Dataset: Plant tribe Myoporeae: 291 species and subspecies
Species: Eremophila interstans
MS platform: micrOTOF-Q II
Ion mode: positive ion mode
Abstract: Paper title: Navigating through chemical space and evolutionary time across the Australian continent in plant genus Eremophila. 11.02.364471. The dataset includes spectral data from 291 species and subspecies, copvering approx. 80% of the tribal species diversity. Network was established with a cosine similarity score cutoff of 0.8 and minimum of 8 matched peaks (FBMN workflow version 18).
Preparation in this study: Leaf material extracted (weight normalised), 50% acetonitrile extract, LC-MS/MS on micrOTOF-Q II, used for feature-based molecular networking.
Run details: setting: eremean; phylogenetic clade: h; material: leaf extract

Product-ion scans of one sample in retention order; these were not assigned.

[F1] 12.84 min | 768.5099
376.258 = 1000; 393.285 = 703; 394.286 = 221; 377.258 = 210

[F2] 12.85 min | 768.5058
376.257 = 1000; 393.283 = 755; 377.260 = 268; 394.281 = 187; 394.369 = 46

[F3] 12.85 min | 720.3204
345.098 = 1000; 346.101 = 302; 376.256 = 284; 377.257 = 90

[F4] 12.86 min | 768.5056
376.260 = 1000; 393.286 = 557; 377.263 = 181; 394.293 = 148; 378.259 = 46

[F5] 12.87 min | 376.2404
302.186 = 1000; 293.187 = 870; 292.201 = 663; 209.130 = 385; 358.249 = 346; 303.187 = 263; 303.236 = 111; 275.180 = 104; 210.129 = 99; 294.195 = 98; 218.124 = 83; 359.255 = 82; 276.180 = 73; 208.138 = 67; 125.072 = 52; 274.191 = 50

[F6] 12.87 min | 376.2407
302.186 = 1000; 293.188 = 715; 292.201 = 655; 209.129 = 455; 358.250 = 214; 303.189 = 181; 275.177 = 178; 294.188 = 104; 276.175 = 85; 218.132 = 80; 210.125 = 68; 274.193 = 60; 208.147 = 53; 126.056 = 49

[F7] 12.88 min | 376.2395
302.184 = 1000; 293.188 = 807; 292.203 = 633; 209.127 = 560; 275.171 = 306; 303.195 = 248; 358.243 = 238; 218.132 = 183; 294.191 = 160; 210.128 = 129; 208.149 = 115; 219.102 = 83; 359.267 = 79; 343.211 = 74; 274.207 = 62; 304.194 = 53; 125.094 = 51; 348.255 = 48

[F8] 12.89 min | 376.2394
302.189 = 1000; 292.203 = 853; 293.189 = 665; 209.127 = 565; 358.249 = 350; 303.189 = 255; 294.186 = 246; 275.171 = 203; 210.129 = 167; 208.141 = 135; 126.065 = 131; 218.126 = 110; 276.179 = 79; 191.119 = 78; 219.124 = 78; 359.250 = 71; 294.246 = 65; 343.145 = 65; 85.061 = 61

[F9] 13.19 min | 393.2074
376.256 = 1000; 219.137 = 500; 191.145 = 450; 95.047 = 342; 377.262 = 290; 201.129 = 270; 297.176 = 239; 133.105 = 203; 173.132 = 133; 175.145 = 118; 119.086 = 111; 83.050 = 99; 202.126 = 98; 255.156 = 93; 97.066 = 90; 95.087 = 79; 251.165 = 79; 193.152 = 73; 187.171 = 72; 113.056 = 70; 113.117 = 69; 192.144 = 67; 298.172 = 65; 161.134 = 64; 237.140 = 62; 285.189 = 62; 220.138 = 60; 113.090 = 55; 233.157 = 55; 176.144 = 54; 315.186 = 53; 120.089 = 52; 93.077 = 51; 213.129 = 50; 238.150 = 50

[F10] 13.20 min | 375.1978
95.049 = 1000; 83.049 = 662; 201.125 = 472; 67.054 = 334; 315.201 = 314; 191.142 = 195; 293.185 = 122; 302.184 = 111; 119.085 = 106; 123.119 = 106; 133.104 = 104; 159.124 = 94; 187.151 = 94; 177.122 = 84; 287.237 = 80; 297.197 = 79; 173.129 = 76; 237.147 = 76; 333.205 = 76; 113.092 = 73; 175.111 = 72; 65.040 = 71; 246.150 = 71; 241.189 = 70; 233.152 = 68; 175.150 = 67; 171.108 = 65; 297.250 = 65; 187.128 = 64; 291.190 = 62; 111.041 = 58; 96.050 = 56; 241.136 = 56; 171.074 = 55; 202.136 = 55; 97.060 = 54

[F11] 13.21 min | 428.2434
201.127 = 1000; 297.181 = 802; 191.141 = 668; 219.141 = 546; 95.048 = 494; 113.096 = 448; 315.195 = 437; 269.187 = 301; 375.225 = 285; 175.146 = 282; 237.152 = 267; 133.103 = 237; 202.130 = 208; 109.101 = 182; 376.217 = 164; 192.147 = 158; 255.158 = 150; 333.203 = 141; 203.139 = 140; 173.131 = 138; 231.138 = 138; 95.086 = 131; 241.196 = 131; 67.056 = 121; 193.158 = 112; 233.154 = 99; 298.177 = 97; 119.091 = 95; 123.134 = 90; 251.166 = 90; 263.160 = 85; 238.152 = 82; 235.170 = 78; 83.047 = 77; 185.129 = 77; 209.150 = 77

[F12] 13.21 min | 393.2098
376.259 = 1000; 191.144 = 709; 201.129 = 646; 219.136 = 576; 297.174 = 403; 95.051 = 358; 119.082 = 324; 175.148 = 261; 133.103 = 252; 377.256 = 226; 209.150 = 219; 173.136 = 208; 255.157 = 157; 203.145 = 156; 113.096 = 151; 192.148 = 136; 83.049 = 131; 121.101 = 121; 95.086 = 111; 251.173 = 109; 298.176 = 105; 96.054 = 100; 220.137 = 93; 176.158 = 91; 237.149 = 91; 97.062 = 90; 147.114 = 82; 231.132 = 81; 141.057 = 76; 163.142 = 76; 193.090 = 73; 202.132 = 73; 233.158 = 73; 315.195 = 73; 67.056 = 69; 247.128 = 69

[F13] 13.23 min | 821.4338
375.215 = 1000; 393.229 = 334; 297.175 = 324; 376.218 = 265; 333.205 = 177; 113.096 = 177; 309.170 = 166; 315.195 = 152; 357.201 = 137; 394.228 = 107; 316.193 = 73; 298.176 = 68; 411.241 = 66; 175.149 = 60; 358.212 = 54; 231.137 = 52; 201.123 = 50; 323.185 = 50; 205.159 = 47; 310.176 = 46; 237.159 = 43; 334.219 = 43

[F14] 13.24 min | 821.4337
375.218 = 1000; 297.177 = 690; 393.226 = 619; 376.217 = 366; 309.167 = 335; 315.194 = 303; 333.209 = 263; 113.096 = 262; 357.201 = 196; 201.124 = 186; 175.150 = 175; 394.229 = 144; 255.159 = 128; 219.134 = 108; 323.194 = 107; 221.149 = 85; 298.174 = 84; 316.191 = 83; 203.138 = 72; 411.241 = 70; 119.084 = 66; 231.134 = 65; 265.141 = 65; 334.211 = 65; 191.144 = 60; 263.164 = 60; 305.210 = 59; 95.048 = 59; 238.161 = 57; 281.176 = 54; 287.200 = 52; 358.222 = 51; 310.177 = 49; 233.159 = 46; 237.146 = 46; 269.183 = 44

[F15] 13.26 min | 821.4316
375.214 = 1000; 297.180 = 358; 393.227 = 339; 315.192 = 321; 333.203 = 279; 113.098 = 276; 309.169 = 244; 411.241 = 160; 376.224 = 146; 201.126 = 144; 298.180 = 144; 357.202 = 144; 203.145 = 105; 394.228 = 89; 175.146 = 85; 377.224 = 69; 298.252 = 65; 282.170 = 64; 202.141 = 58; 95.083 = 57; 247.125 = 57; 323.190 = 55; 255.164 = 52; 83.045 = 50; 205.155 = 50; 358.207 = 49; 279.215 = 46; 305.205 = 46

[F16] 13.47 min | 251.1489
205.158 = 1000; 187.150 = 333; 131.086 = 298; 93.070 = 297; 145.101 = 256; 159.116 = 219; 81.071 = 144; 119.082 = 137; 107.085 = 134; 163.117 = 128; 206.168 = 123; 79.050 = 118; 105.071 = 117; 91.057 = 106; 146.105 = 105; 121.100 = 102; 95.084 = 101; 149.105 = 91; 147.111 = 87; 133.099 = 70; 161.126 = 69; 160.122 = 68; 188.150 = 67; 135.116 = 65; 143.079 = 60; 234.117 = 59; 67.055 = 58; 135.090 = 57; 205.044 = 55

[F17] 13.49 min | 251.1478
205.160 = 1000; 145.102 = 419; 131.087 = 345; 187.149 = 314; 107.087 = 165; 147.118 = 151; 105.070 = 146; 121.098 = 126; 206.162 = 125; 95.086 = 123; 146.106 = 123; 93.070 = 117; 159.119 = 117; 81.070 = 103; 149.132 = 93; 79.051 = 86; 117.069 = 85; 119.083 = 77; 133.102 = 76; 69.071 = 71; 109.063 = 67; 109.098 = 64; 189.167 = 64; 97.066 = 58; 135.118 = 58; 161.132 = 56; 91.053 = 55; 207.161 = 54; 67.056 = 43; 134.117 = 40; 149.090 = 40

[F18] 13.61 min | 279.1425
187.148 = 1000; 145.099 = 580; 131.085 = 537; 215.143 = 313; 107.083 = 225; 159.115 = 214; 95.085 = 206; 173.128 = 157; 146.105 = 150; 216.147 = 141; 188.151 = 127; 119.086 = 122; 93.071 = 91; 105.074 = 91; 133.107 = 79; 155.080 = 78; 233.146 = 77; 91.056 = 72; 117.069 = 63; 135.081 = 59; 81.071 = 54; 143.088 = 51; 182.101 = 51; 185.129 = 51; 144.858 = 50; 160.120 = 49; 169.095 = 47; 173.221 = 45; 147.115 = 45; 197.150 = 45; 186.154 = 43; 121.106 = 42; 171.117 = 42

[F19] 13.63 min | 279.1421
187.149 = 1000; 145.101 = 699; 131.084 = 604; 215.141 = 270; 105.069 = 254; 173.131 = 208; 107.086 = 195; 119.086 = 183; 173.096 = 157; 81.068 = 148; 159.120 = 144; 93.071 = 139; 91.053 = 137; 188.156 = 136; 133.099 = 122; 155.087 = 113; 95.085 = 107; 79.053 = 104; 197.134 = 91; 157.104 = 84; 129.069 = 74; 143.087 = 72; 147.083 = 66; 132.082 = 66; 156.087 = 66; 182.110 = 64; 177.112 = 63; 135.082 = 57; 160.122 = 56; 185.135 = 56; 67.054 = 55; 108.085 = 55; 117.074 = 50; 121.071 = 50; 174.156 = 49; 172.114 = 47

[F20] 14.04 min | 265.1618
187.147 = 1000; 145.101 = 519; 131.086 = 469; 215.142 = 145; 159.117 = 129; 93.069 = 125; 105.074 = 102; 119.086 = 89; 143.084 = 86; 95.083 = 85; 81.070 = 74; 155.086 = 73; 91.053 = 70; 146.106 = 68; 107.087 = 65; 163.112 = 65; 188.151 = 60; 173.094 = 60; 117.068 = 60; 185.134 = 58; 197.129 = 57; 160.117 = 49; 144.087 = 48; 121.104 = 41; 135.119 = 41

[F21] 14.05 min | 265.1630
187.148 = 1000; 145.101 = 472; 131.085 = 432; 188.151 = 184; 159.115 = 146; 215.144 = 142; 119.086 = 108; 143.083 = 107; 107.085 = 94; 91.053 = 91; 185.133 = 87; 197.132 = 80; 105.070 = 72; 117.069 = 65; 93.069 = 64; 146.105 = 61; 81.070 = 57; 121.101 = 53; 163.110 = 45; 132.087 = 43; 133.102 = 43; 155.089 = 42

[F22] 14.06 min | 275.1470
131.086 = 1000; 145.101 = 797; 93.070 = 507; 91.055 = 383; 187.151 = 369; 105.070 = 359; 173.131 = 291; 95.085 = 281; 117.070 = 259; 159.117 = 259; 107.086 = 250; 119.084 = 236; 81.071 = 230; 146.104 = 197; 215.140 = 185; 132.090 = 184; 79.054 = 158; 77.037 = 106; 143.086 = 104; 67.054 = 99; 145.065 = 96; 159.082 = 85; 197.128 = 85; 157.100 = 73; 182.108 = 70; 133.095 = 69; 188.152 = 59; 130.081 = 57; 147.079 = 56; 155.086 = 52; 82.072 = 50; 144.094 = 47; 169.103 = 47; 172.120 = 46; 106.075 = 41

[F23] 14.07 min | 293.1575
187.148 = 1000; 145.101 = 633; 131.086 = 577; 215.142 = 469; 173.132 = 363; 159.114 = 252; 107.085 = 241; 93.071 = 238; 105.071 = 205; 95.086 = 192; 81.069 = 179; 233.152 = 125; 197.131 = 116; 173.097 = 106; 132.093 = 102; 91.054 = 100; 188.151 = 91; 119.087 = 90; 117.071 = 81; 216.144 = 72; 133.098 = 68; 146.104 = 68; 157.102 = 65; 79.056 = 63; 159.083 = 59; 67.054 = 56; 77.036 = 51; 174.133 = 50; 171.120 = 50; 169.098 = 47; 108.087 = 45; 205.158 = 44

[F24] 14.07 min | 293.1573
187.147 = 1000; 145.101 = 509; 131.085 = 466; 215.144 = 355; 173.131 = 284; 93.069 = 262; 159.117 = 182; 105.069 = 175; 188.152 = 172; 81.069 = 145; 107.086 = 143; 95.085 = 133; 91.053 = 100; 197.131 = 99; 233.152 = 95; 119.086 = 93; 216.146 = 81; 146.106 = 72; 117.070 = 69; 155.083 = 67; 132.087 = 61; 133.102 = 57; 79.055 = 56; 173.097 = 50; 159.078 = 47; 147.117 = 42

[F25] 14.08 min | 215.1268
131.085 = 1000; 145.100 = 899; 105.069 = 461; 159.117 = 454; 143.083 = 384; 93.069 = 357; 91.054 = 346; 187.150 = 337; 129.069 = 302; 117.070 = 292; 155.085 = 268; 81.068 = 223; 119.085 = 218; 95.086 = 201; 79.055 = 197; 173.132 = 173; 197.134 = 170; 128.062 = 146; 157.108 = 142; 130.081 = 140; 107.086 = 137; 182.111 = 136; 132.091 = 134; 146.110 = 134; 173.097 = 128; 159.083 = 124; 156.094 = 114; 169.106 = 107; 158.108 = 100; 167.083 = 97; 171.121 = 97; 141.070 = 94; 144.091 = 88; 188.149 = 88; 142.074 = 83; 145.061 = 83

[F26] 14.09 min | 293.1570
187.148 = 1000; 145.102 = 553; 131.085 = 519; 173.132 = 312; 215.145 = 311; 159.116 = 242; 93.070 = 212; 107.086 = 166; 105.071 = 159; 81.069 = 152; 119.085 = 139; 188.152 = 128; 91.054 = 111; 95.086 = 103; 117.069 = 102; 173.097 = 96; 233.155 = 79; 216.146 = 78; 159.081 = 77; 146.106 = 70; 132.091 = 68; 79.054 = 62; 133.099 = 55; 155.084 = 52; 197.137 = 48; 147.080 = 47

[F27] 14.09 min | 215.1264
145.101 = 1000; 131.085 = 897; 91.054 = 489; 143.086 = 481; 105.068 = 436; 117.069 = 420; 187.150 = 387; 129.070 = 358; 159.116 = 345; 155.082 = 328; 119.084 = 321; 81.069 = 314; 93.069 = 271; 146.104 = 261; 79.054 = 258; 173.131 = 254; 95.085 = 230; 171.114 = 221; 173.096 = 181; 197.135 = 175; 159.078 = 157; 144.088 = 156; 169.101 = 147; 130.078 = 138; 145.068 = 132; 128.058 = 132; 182.109 = 132; 167.087 = 121; 187.112 = 120; 77.037 = 117; 132.091 = 114; 107.086 = 95; 142.077 = 92; 115.054 = 78; 157.099 = 78; 156.092 = 76

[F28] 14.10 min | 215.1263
145.101 = 1000; 131.086 = 795; 91.054 = 417; 105.070 = 389; 187.148 = 384; 143.087 = 381; 93.070 = 345; 117.070 = 288; 159.116 = 287; 129.070 = 208; 81.071 = 188; 171.117 = 173; 173.097 = 169; 173.131 = 167; 132.089 = 165; 157.099 = 163; 95.083 = 161; 144.096 = 153; 155.088 = 153; 119.086 = 152; 133.102 = 149; 146.107 = 146; 197.133 = 142; 128.059 = 139; 79.056 = 138; 130.076 = 125; 77.037 = 119; 159.084 = 119; 185.128 = 112; 107.087 = 110; 156.088 = 108; 145.066 = 97; 167.082 = 91; 142.078 = 88; 169.101 = 88; 158.072 = 82

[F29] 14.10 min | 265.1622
187.148 = 1000; 145.100 = 416; 131.085 = 414; 159.117 = 166; 215.142 = 134; 188.151 = 116; 119.084 = 115; 143.083 = 100; 105.070 = 99; 81.069 = 89; 93.069 = 81; 185.131 = 72; 197.131 = 70; 146.103 = 70; 107.086 = 69; 91.054 = 60; 95.087 = 59; 155.086 = 57; 79.053 = 55; 132.090 = 51; 117.072 = 46

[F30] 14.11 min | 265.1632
187.148 = 1000; 145.101 = 421; 131.085 = 404; 159.116 = 140; 188.152 = 124; 215.144 = 106; 185.131 = 92; 119.086 = 84; 105.069 = 70; 143.085 = 68; 146.105 = 68; 197.129 = 61; 93.069 = 57; 107.086 = 56; 81.070 = 55; 95.085 = 48; 132.089 = 48; 155.085 = 45

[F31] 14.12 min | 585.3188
275.164 = 1000; 293.172 = 250; 276.166 = 156; 215.144 = 67; 187.147 = 40

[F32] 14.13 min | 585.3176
275.164 = 1000; 293.174 = 252; 276.168 = 170; 215.144 = 78; 187.148 = 62; 294.178 = 55

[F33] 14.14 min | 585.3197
275.164 = 1000; 293.175 = 276; 276.169 = 180; 215.145 = 114; 187.151 = 65; 294.178 = 42

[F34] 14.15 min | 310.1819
187.148 = 1000; 215.143 = 631; 131.086 = 317; 145.101 = 295; 188.152 = 191; 233.152 = 167; 173.133 = 165; 93.071 = 126; 105.070 = 122; 95.085 = 113; 275.164 = 104; 107.086 = 93; 216.146 = 86; 159.116 = 71; 197.135 = 59; 81.071 = 55; 146.104 = 48; 119.088 = 42; 174.133 = 42

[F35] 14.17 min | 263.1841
187.148 = 1000; 131.085 = 374; 145.100 = 308; 119.083 = 198; 91.056 = 169; 143.085 = 169; 93.070 = 155; 215.140 = 154; 159.117 = 149; 107.086 = 138; 155.087 = 121; 109.104 = 120; 81.067 = 111; 147.116 = 110; 105.072 = 105; 133.100 = 101; 95.084 = 93; 203.195 = 88; 69.070 = 88; 79.052 = 77; 67.054 = 69; 197.135 = 68; 121.105 = 64; 163.117 = 61; 188.148 = 51; 161.130 = 46; 158.111 = 45; 117.067 = 44; 129.065 = 43; 185.131 = 43; 205.153 = 42

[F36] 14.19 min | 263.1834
187.150 = 1000; 145.102 = 517; 147.116 = 332; 131.087 = 304; 105.069 = 269; 95.086 = 265; 93.070 = 236; 121.100 = 233; 203.177 = 208; 91.053 = 201; 107.083 = 171; 81.072 = 138; 119.086 = 134; 159.119 = 125; 215.143 = 124; 185.131 = 112; 79.055 = 102; 109.100 = 102; 197.133 = 92; 133.104 = 90; 83.085 = 89; 135.115 = 83; 146.111 = 75; 171.114 = 69; 129.070 = 67; 94.076 = 65; 148.118 = 61; 157.102 = 59; 161.131 = 58; 163.109 = 54; 143.086 = 50

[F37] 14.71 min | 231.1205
131.086 = 1000; 91.054 = 472; 117.070 = 340; 105.070 = 326; 145.101 = 261; 149.060 = 190; 175.075 = 172; 135.042 = 154; 129.069 = 153; 143.081 = 127; 157.065 = 106; 107.050 = 92; 171.075 = 92; 189.090 = 90; 131.053 = 87; 132.088 = 87; 79.053 = 84; 116.062 = 84; 95.086 = 70; 92.059 = 64; 103.052 = 63; 115.054 = 63; 187.152 = 57; 119.085 = 55; 130.084 = 54; 81.071 = 49; 159.121 = 47; 135.113 = 46; 133.099 = 41

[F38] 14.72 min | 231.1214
131.085 = 1000; 91.056 = 445; 105.070 = 321; 149.061 = 210; 145.101 = 199; 117.071 = 170; 175.074 = 163; 135.045 = 146; 157.067 = 130; 132.090 = 100; 143.086 = 86; 129.075 = 85; 116.061 = 82; 145.134 = 72; 130.073 = 67; 103.053 = 61; 171.082 = 58; 119.084 = 53; 189.086 = 52; 157.099 = 49; 159.122 = 49; 115.052 = 45; 146.105 = 45; 95.087 = 43

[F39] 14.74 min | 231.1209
131.086 = 1000; 91.055 = 363; 105.070 = 343; 117.068 = 272; 145.100 = 245; 149.058 = 166; 135.043 = 161; 95.085 = 142; 132.090 = 141; 131.050 = 135; 116.061 = 128; 129.069 = 88; 175.076 = 86; 79.052 = 66; 187.150 = 59; 159.118 = 54; 115.051 = 50; 157.062 = 49; 128.059 = 47; 103.056 = 46; 107.053 = 46; 119.082 = 43; 67.056 = 41; 158.080 = 41; 189.093 = 40

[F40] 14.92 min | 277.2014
93.071 = 1000; 79.053 = 673; 107.085 = 440; 135.117 = 323; 95.084 = 251; 81.072 = 233; 91.054 = 225; 121.101 = 225; 67.054 = 222; 69.072 = 147; 149.134 = 145; 119.084 = 121; 94.073 = 104; 105.075 = 95; 77.039 = 85; 83.087 = 84; 147.117 = 82; 129.066 = 68; 80.060 = 62; 109.105 = 59; 71.055 = 57; 97.065 = 50; 117.072 = 49; 175.106 = 49
